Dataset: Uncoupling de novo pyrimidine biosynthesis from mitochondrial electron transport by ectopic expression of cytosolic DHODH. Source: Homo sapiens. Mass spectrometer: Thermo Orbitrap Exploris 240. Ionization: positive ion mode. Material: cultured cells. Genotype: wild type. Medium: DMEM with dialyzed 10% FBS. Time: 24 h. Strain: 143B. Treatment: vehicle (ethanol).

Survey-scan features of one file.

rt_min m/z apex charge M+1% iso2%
2.40 277.118 2.1e5 - - -
2.40 228.123 2.1e5 - - -
2.40 253.118 2.0e5 - - -
2.40 172.097 2.0e5 - - -
2.40 97.040 1.9e5 - - -
2.40 383.229 1.7e5 - - -
2.40 186.076 1.7e5 - - -
2.40 152.107 1.6e5 - - -
2.40 186.113 1.6e5 - - -
2.40 132.102 1.6e5 - - -
2.40 342.203 1.5e5 - - -
2.40 243.134 1.5e5 - - -
2.40 401.203 1.5e5 - - -
2.40 180.066 1.5e5 - - -
2.40 344.182 1.5e5 - - -
2.40 230.139 1.4e5 - - -
2.40 171.102 1.4e5 - - -
2.40 462.191 1.4e5 - - -
2.40 369.214 1.4e5 - - -
2.40 528.202 1.3e5 - - -
2.40 182.118 1.3e5 - - -
2.40 366.214 1.3e5 - - -
2.40 142.123 1.3e5 - - -
2.40 216.123 1.3e5 - - -
2.40 152.071 1.3e5 - - -
2.40 200.128 1.3e5 - - -
2.40 232.118 1.3e5 - - -
2.40 212.128 1.2e5 - - -
2.40 154.086 1.1e5 - - -
2.40 116.071 1.1e5 - - -
2.40 242.139 9.6e4 - - -
2.40 246.134 9.6e4 - - -
2.40 302.150 9.3e4 - - -
2.40 454.110 9.3e4 - - -
2.40 168.102 9.3e4 - - -
2.40 228.160 9.1e4 - - -
2.40 197.129 9.0e4 - - -
2.40 180.102 8.9e4 - - -
2.40 392.218 8.7e4 - - -
2.40 159.113 8.6e4 - - -
2.40 226.926 8.4e4 - - -
2.40 240.123 8.2e4 - - -
2.40 434.196 8.1e4 - - -
2.40 300.156 7.9e4 - - -
2.40 260.149 7.7e4 - - -
2.40 199.097 7.7e4 - - -
2.40 60.044 7.6e4 - - -
2.40 201.112 7.5e4 - - -
2.40 169.086 7.3e4 - - -
2.40 86.097 7.2e4 - - -
2.42 147.076 1.3e6 1 5 -
2.42 69.045 8.7e5 - - -
2.42 260.161 4.7e5 - - -
2.42 316.129 3.1e5 - - -
2.42 263.096 3.1e5 - - -
2.42 509.185 2.6e5 - - -
2.42 297.091 1.7e5 - - -
2.42 245.100 1.5e5 - - -
2.42 252.109 1.4e5 - - -
2.42 343.198 1.1e5 - - -
2.42 140.071 1.0e5 - - -
2.42 272.111 8.9e4 - - -
2.42 131.070 8.0e4 - - -
2.42 667.214 7.0e4 - - -
2.43 194.085 1.0e6 - - -
2.43 190.107 7.8e5 - - -
2.43 494.082 2.1e5 - - -
2.43 269.161 1.8e5 - - -
2.43 689.196 1.2e5 - - -
2.45 219.134 6.6e5 - - -
2.45 209.102 2.7e5 - - -
2.45 500.090 1.8e5 - - -
2.45 246.170 1.8e5 - - -
2.46 118.086 1.2e6 1 5 -
2.46 139.050 6.8e5 1 6 -
2.46 121.040 1.8e5 - - -
2.46 282.142 1.6e5 - - -
2.46 280.129 1.0e5 - - -
2.46 274.140 9.0e4 - - -
2.46 371.316 7.7e4 - - -
2.50 150.055 9.6e5 1 10 -
2.50 167.081 8.4e4 - - -
2.53 212.033 8.3e4 - - -
2.54 128.954 1.3e5 - - -
2.54 196.094 1.1e5 - - -
2.56 156.102 4.0e5 1 8 -
2.56 223.108 1.8e5 - - -
2.57 174.112 3.7e5 1 8 -
2.57 160.097 2.3e5 - - -
2.57 156.981 1.4e5 - - -
2.59 142.086 2.7e5 - - -
2.59 203.103 8.0e4 - - -
2.63 303.145 9.2e4 - - -
2.67 232.154 2.6e5 1 14 -
2.68 202.107 7.4e5 - - -
2.68 220.111 3.7e5 - - -
2.68 377.146 2.7e5 1 26 -
2.70 481.212 1.6e5 1 32 -
2.71 399.128 1.7e5 1 19 -
2.71 266.114 9.9e4 - - -
2.73 190.107 8.1e5 - - -
2.73 268.127 9.9e4 - - -
2.74 220.123 4.3e5 - - -
2.74 90.055 1.8e5 - - -
2.74 304.074 9.9e4 - - -
2.76 220.111 5.6e5 - - -
2.76 195.123 4.0e5 - - -
2.76 98.024 9.6e4 - - -
2.77 243.103 1.0e6 1 10 -
2.77 166.086 9.6e5 - - -
2.77 264.082 4.8e5 1 13 -
2.77 483.193 2.9e5 1 22 -
2.77 220.108 2.1e5 - - -
2.77 134.027 1.6e5 - - -
2.77 203.111 1.5e5 - - -
2.77 220.105 1.1e5 - - -
2.77 220.103 1.1e5 - - -
2.77 223.126 1.0e5 - - -
2.79 220.111 6.2e5 - - -
2.79 184.097 6.0e5 - - -
2.79 220.124 5.3e5 - - -
2.79 453.188 4.7e5 - - -
2.79 323.181 7.7e4 - - -
2.82 461.211 1.1e6 1 21 6
2.82 258.074 4.7e5 1 16 12
2.82 505.175 1.6e5 1 21 -
2.84 221.115 3.0e5 - - -
2.84 475.170 2.0e5 - - -
2.84 305.115 1.1e5 - - -
2.84 435.177 8.5e4 - - -
2.84 480.232 8.5e4 - - -
2.85 246.114 9.2e4 - - -
2.87 305.113 1.1e5 - - -
2.88 220.125 4.5e5 - - -
2.88 195.123 3.7e5 - - -
2.88 170.092 2.7e5 - - -
2.88 220.127 1.9e5 - - -
2.88 150.112 1.3e5 - - -
2.88 220.162 7.1e4 - - -
2.90 144.066 9.8e4 - - -
2.92 306.122 2.5e5 - - -
2.92 136.062 2.1e5 - - -
2.93 120.081 6.4e5 - - -
2.96 195.123 3.9e5 - - -
2.96 90.055 1.4e5 - - -
2.96 268.094 1.3e5 - - -
2.96 175.108 1.2e5 - - -
2.96 327.106 1.1e5 - - -
2.96 616.191 9.1e4 - - -
2.96 454.192 8.5e4 - - -
2.96 594.209 7.9e4 - - -
2.99 307.131 1.7e5 - - -
2.99 276.127 9.6e4 - - -
2.99 282.191 8.0e4 - - -
3.01 479.192 6.7e5 1 20 -
3.01 269.101 3.5e5 - - -
3.01 136.062 2.4e5 - - -
3.01 461.182 1.3e5 - - -
3.01 67.026 8.0e4 - - -
3.04 331.002 8.8e4 - - -
3.04 258.108 7.5e4 - - -
3.05 162.076 4.1e5 - - -
3.05 564.205 7.7e4 - - -
3.07 167.090 1.0e6 - - -
3.07 205.118 1.7e5 - - -
3.09 194.085 1.1e6 - - -
3.09 586.187 2.0e5 1 34 -
3.09 328.139 1.1e5 - - -
3.09 350.290 8.7e4 - - -
3.10 314.092 9.8e4 - - -
3.13 255.098 1.1e5 - - -
3.13 290.124 1.1e5 - - -
3.15 309.127 2.0e5 - - -
3.16 419.063 8.8e4 - - -
3.16 727.208 7.1e4 - - -
3.18 246.145 2.0e5 - - -
3.20 397.081 3.3e5 - - -
3.20 218.139 1.8e5 1 16 -
3.20 250.043 7.0e4 - - -
3.21 315.159 7.1e4 - - -
3.23 210.134 1.9e5 - - -
3.23 608.169 9.1e4 1 30 -
3.23 370.155 8.7e4 - - -
3.24 96.044 1.2e5 - - -
3.26 391.073 1.9e5 1 27 -
3.26 114.066 1.6e5 - - -
3.30 146.118 1.7e5 - - -
3.32 100.039 1.1e5 - - -
3.32 148.060 7.3e4 - - -
3.34 192.068 8.5e4 - - -
3.35 115.087 6.2e5 1 6 -
3.35 103.054 1.3e5 - - -
3.37 339.059 7.3e4 - - -
3.38 190.107 9.4e5 - - -
3.38 189.073 7.6e5 - - -
3.38 131.049 2.0e5 - - -
3.38 166.073 7.7e4 - - -
3.41 130.050 3.9e5 - - -
3.41 276.144 1.3e5 - - -
3.41 241.128 7.5e4 - - -
